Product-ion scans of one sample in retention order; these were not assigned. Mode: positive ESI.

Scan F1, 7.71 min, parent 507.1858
131.048 (81), 145.029 (34), 177.055 (999), 178.058 (146), 195.069 (40), 339.112 (259), 340.111 (69)

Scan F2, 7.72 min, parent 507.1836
131.049 (39), 177.055 (999), 178.057 (120), 339.109 (296), 340.110 (70)

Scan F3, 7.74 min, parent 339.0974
97.029 (60), 117.031 (48), 145.029 (376), 146.029 (34), 149.062 (36), 177.056 (999), 178.057 (122)

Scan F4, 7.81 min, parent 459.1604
67.057 (31), 79.058 (60), 85.026 (31), 91.052 (64), 93.070 (177), 103.053 (417), 104.054 (50), 121.064 (999), 122.072 (52), 131.050 (566), 132.049 (38), 149.059 (652), 150.065 (88), 222.105 (32), 279.095 (49)

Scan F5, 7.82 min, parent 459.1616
77.038 (34), 79.056 (49), 85.027 (40), 91.056 (55), 93.070 (190), 94.071 (35), 103.054 (531), 104.056 (33), 121.065 (999), 122.067 (114), 131.050 (534), 132.051 (71), 149.059 (679), 150.064 (56), 279.098 (33)

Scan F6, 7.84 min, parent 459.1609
77.038 (41), 79.054 (62), 91.053 (58), 93.071 (186), 103.055 (486), 104.058 (64), 121.065 (999), 122.067 (67), 131.049 (501), 132.051 (31), 149.059 (640), 150.065 (48)

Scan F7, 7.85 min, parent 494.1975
79.052 (52), 103.053 (237), 104.065 (67), 105.064 (55), 121.065 (573), 131.050 (742), 132.052 (102), 149.059 (999), 150.059 (70), 279.098 (362), 280.119 (56), 297.117 (70)

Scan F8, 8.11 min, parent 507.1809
131.049 (999), 132.049 (79), 143.108 (57), 149.058 (185), 177.057 (133), 179.082 (92), 275.095 (127), 293.102 (213)

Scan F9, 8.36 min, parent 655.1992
131.050 (212), 163.039 (999), 165.057 (60), 313.105 (91), 325.097 (188)

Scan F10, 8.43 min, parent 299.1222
67.055 (55), 93.068 (60), 123.080 (88), 131.048 (127), 133.066 (155), 134.064 (56), 151.076 (999), 152.078 (76)

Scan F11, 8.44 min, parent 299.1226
93.065 (89), 95.089 (93), 105.071 (104), 123.079 (141), 131.048 (89), 132.051 (63), 133.066 (154), 133.099 (55), 151.077 (999), 152.076 (98)

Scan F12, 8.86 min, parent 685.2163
131.047 (96), 147.046 (96), 177.053 (999), 178.061 (139), 181.050 (91), 309.194 (36), 321.090 (50), 339.105 (141), 471.316 (37)

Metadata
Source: Leucophyllum zygophyllum
Acquired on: micrOTOF-Q II
Study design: Leaf extracts of 291 species and subspecies of the plant tribe Myoporeae, mainly Eremophila, were profiled by untargeted LC-MS/MS to build a molecular network of chemical diversity. Samples are grouped by phylogenetic clade, leaf traits, pollination, distribution and traditional use. Pooled QC samples are included.
Sample: phylogenetic clade: o; material: leaf extract; setting: non-Australian
Study: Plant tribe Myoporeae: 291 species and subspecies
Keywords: Eremophila, Scrophulariaceae, Myoporeae, diterpenoid, serrulatane, viscidane
MassIVE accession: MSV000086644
